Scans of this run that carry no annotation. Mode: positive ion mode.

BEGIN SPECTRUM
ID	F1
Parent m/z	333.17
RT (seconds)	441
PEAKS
107.0856   185
171.1169   176
227.1435   178
255.1380   184
269.1535   199
273.1129   187
273.1486   266
287.1639   291
315.1585   402
333.1683   1000
END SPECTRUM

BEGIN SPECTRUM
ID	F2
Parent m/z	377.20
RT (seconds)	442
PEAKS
243.1378   292
257.1169   306
271.1337   304
285.1480   318
299.1274   350
313.1796   341
317.1387   345
359.1481   415
359.1869   486
377.1967   1000
END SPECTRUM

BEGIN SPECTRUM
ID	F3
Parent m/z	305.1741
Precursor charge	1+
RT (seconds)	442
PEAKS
173.0963   1000
201.1276   233
205.1227   106
227.1432   124
229.1222   145
245.1536   369
247.1332   141
259.1695   127
287.1640   277
305.1743   434
END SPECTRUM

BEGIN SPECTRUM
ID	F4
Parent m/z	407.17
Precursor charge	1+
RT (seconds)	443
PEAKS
157.1015   93
269.1174   115
283.1329   121
287.1278   97
329.1375   151
329.1753   109
375.1402   113
389.1503   100
389.2016   116
407.1681   1000
END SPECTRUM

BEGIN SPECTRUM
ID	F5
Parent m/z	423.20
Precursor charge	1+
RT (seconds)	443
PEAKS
119.0859   696
285.1461   695
313.1404   868
327.1569   700
345.1310   684
345.1703   848
363.1405   908
373.1632   709
391.1327   1000
405.1895   678
END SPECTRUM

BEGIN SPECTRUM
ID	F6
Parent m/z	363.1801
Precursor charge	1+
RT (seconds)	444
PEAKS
171.1171   226
257.1536   321
285.1486   309
299.1639   292
303.1586   359
317.1748   273
327.1591   304
331.1547   340
345.1704   477
363.1801   1000
END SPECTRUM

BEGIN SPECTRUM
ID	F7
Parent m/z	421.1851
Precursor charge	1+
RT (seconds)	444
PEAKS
283.1326   153
297.1490   162
311.1277   140
325.1434   163
343.1554   177
357.1703   133
375.1794   147
389.1599   208
403.1734   183
421.1861   1000
END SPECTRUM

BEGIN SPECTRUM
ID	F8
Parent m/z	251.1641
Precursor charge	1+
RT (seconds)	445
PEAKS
107.0856   343
135.0806   1000
137.0962   362
149.0963   385
173.1327   356
177.0912   553
187.1483   267
191.1431   360
233.1537   317
251.1644   554
END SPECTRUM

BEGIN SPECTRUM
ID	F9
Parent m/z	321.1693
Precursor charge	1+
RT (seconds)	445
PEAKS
93.0700   241
139.0755   495
173.0961   240
215.1070   238
243.1377   300
257.1537   316
261.1482   266
275.1641   246
303.1585   484
321.1691   1000
END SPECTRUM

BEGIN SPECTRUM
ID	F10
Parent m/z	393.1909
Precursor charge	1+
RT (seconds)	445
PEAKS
227.1078   337
241.1226   262
255.1385   265
283.1328   262
297.1484   288
315.1590   399
329.1743   283
361.1269   268
375.1801   381
393.1916   1000
END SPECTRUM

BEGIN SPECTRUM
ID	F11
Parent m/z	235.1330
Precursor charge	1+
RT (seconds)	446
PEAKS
83.0493   281
119.0856   170
147.1171   183
151.0756   178
175.0757   261
175.1119   421
179.0705   787
189.1275   421
217.1227   427
235.1329   1000
END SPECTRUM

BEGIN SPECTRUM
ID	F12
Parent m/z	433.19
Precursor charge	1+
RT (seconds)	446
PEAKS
93.0700   79
119.0857   78
133.1011   73
173.0964   75
253.1231   77
309.1472   72
369.2068   83
401.1578   106
415.1747   84
433.1898   1000
END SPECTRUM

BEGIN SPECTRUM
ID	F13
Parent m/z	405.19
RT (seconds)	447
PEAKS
253.1237   155
281.1532   160
295.1686   142
313.1431   140
327.1591   206
341.1754   200
345.1712   153
369.1697   140
387.1788   245
405.1910   1000
END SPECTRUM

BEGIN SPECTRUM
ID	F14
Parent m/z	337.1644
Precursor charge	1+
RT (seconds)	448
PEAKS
171.1173   304
217.0866   288
217.1228   398
231.1387   314
245.1174   312
259.1327   414
273.1486   362
291.1591   341
319.1541   546
337.1636   1000
END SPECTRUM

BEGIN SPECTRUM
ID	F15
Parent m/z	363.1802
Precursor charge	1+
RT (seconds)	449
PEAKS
239.1433   178
257.1537   246
285.1481   298
299.1638   354
303.1587   205
317.1746   314
327.1591   215
331.1549   228
345.1704   523
363.1804   1000
END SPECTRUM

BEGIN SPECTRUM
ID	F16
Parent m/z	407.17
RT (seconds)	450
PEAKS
241.1224   121
269.1174   138
283.1327   129
329.1387   149
329.1756   108
347.1497   128
371.1862   112
375.1415   143
389.1985   125
407.1679   1000
END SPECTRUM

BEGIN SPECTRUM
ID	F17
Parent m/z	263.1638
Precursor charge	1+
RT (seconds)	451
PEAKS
119.0856   76
133.1013   72
147.0805   110
161.0963   95
189.0912   81
203.1067   61
203.1436   100
207.1018   91
245.1536   98
263.1641   1000
END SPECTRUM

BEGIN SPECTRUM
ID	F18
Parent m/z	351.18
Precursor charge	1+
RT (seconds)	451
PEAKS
121.0649   467
191.0681   1000
231.1016   414
245.1535   414
273.1485   431
287.1642   487
305.1745   401
315.1585   400
333.1698   592
351.1803   916
END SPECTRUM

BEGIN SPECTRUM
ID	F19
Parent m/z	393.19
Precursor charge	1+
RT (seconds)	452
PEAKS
241.1222   261
255.1380   273
269.1523   268
287.1278   274
297.1475   251
315.1589   364
329.1744   320
361.1273   324
375.1818   429
393.1913   1000
END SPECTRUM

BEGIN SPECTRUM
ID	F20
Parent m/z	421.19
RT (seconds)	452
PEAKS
255.1377   132
283.1324   142
301.1430   126
311.1274   131
325.1427   124
329.1382   132
343.1548   136
389.1584   152
403.1701   176
421.1849   1000
END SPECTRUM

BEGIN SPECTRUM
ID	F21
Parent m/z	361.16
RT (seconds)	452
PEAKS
171.1168   132
241.1226   115
255.1388   137
283.1328   161
283.1696   117
301.1433   153
315.1588   204
343.1582   189
343.1864   186
361.1635   1000
END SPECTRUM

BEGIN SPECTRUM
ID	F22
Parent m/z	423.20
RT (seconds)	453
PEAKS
229.1221   849
285.1137   943
285.1451   845
299.1615   765
313.1417   758
327.1575   1000
345.1708   960
373.1667   861
391.1309   876
405.1915   999
END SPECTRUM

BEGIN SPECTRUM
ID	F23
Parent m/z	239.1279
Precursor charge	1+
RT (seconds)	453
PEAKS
83.0493   318
109.1013   185
151.1119   149
153.0911   163
179.1068   557
181.0861   199
193.1225   198
197.1174   960
221.1176   173
239.1278   1000
END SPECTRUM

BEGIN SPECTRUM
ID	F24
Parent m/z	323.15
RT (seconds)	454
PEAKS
109.0649   199
203.1068   210
217.1224   231
231.1021   223
245.1175   245
263.1277   215
265.1431   213
291.1223   224
305.1748   219
323.1476   1000
END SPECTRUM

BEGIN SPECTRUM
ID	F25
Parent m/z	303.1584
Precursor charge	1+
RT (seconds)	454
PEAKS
151.0753   135
159.1170   152
201.1274   136
225.1266   131
243.1013   132
243.1387   282
247.0972   325
257.1536   211
285.1485   665
303.1581   1000
END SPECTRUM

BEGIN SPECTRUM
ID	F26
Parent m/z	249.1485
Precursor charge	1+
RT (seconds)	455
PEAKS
95.0492   1000
119.0857   197
147.0806   239
161.0960   155
161.1327   156
189.0914   177
189.1275   329
203.1431   157
231.1381   226
249.1487   753
END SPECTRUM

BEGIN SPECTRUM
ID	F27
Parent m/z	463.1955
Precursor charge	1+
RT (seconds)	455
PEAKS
105.0700   108
107.0854   97
121.1015   97
161.1288   99
427.2587   123
431.1740   160
445.1818   114
445.2744   158
447.3481   124
463.1983   1000
END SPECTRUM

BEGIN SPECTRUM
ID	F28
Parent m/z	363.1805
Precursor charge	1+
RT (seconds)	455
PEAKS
229.1230   221
243.1382   250
257.1537   261
285.1483   328
299.1638   300
303.1586   260
317.1751   295
331.1548   214
345.1697   465
363.1801   1000
END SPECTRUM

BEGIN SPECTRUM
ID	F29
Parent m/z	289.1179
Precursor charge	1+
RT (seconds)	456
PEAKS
151.0754   46
195.0528   55
213.1272   76
231.1385   60
243.1137   158
251.1151   195
261.1239   91
271.1077   297
271.1686   61
289.1175   1000
END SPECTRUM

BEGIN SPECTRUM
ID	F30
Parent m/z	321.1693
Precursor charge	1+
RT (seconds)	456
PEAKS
201.0910   128
215.1076   132
215.1435   140
243.1383   152
257.1536   150
261.1117   130
261.1471   131
275.1640   158
303.1588   317
321.1682   1000
END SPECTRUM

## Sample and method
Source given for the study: environmental samples
Acquired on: Q Exactive
Extract: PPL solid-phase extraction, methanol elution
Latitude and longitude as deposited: 34.85 N, 121.53 W
Material: seawater dissolved organic matter
Method: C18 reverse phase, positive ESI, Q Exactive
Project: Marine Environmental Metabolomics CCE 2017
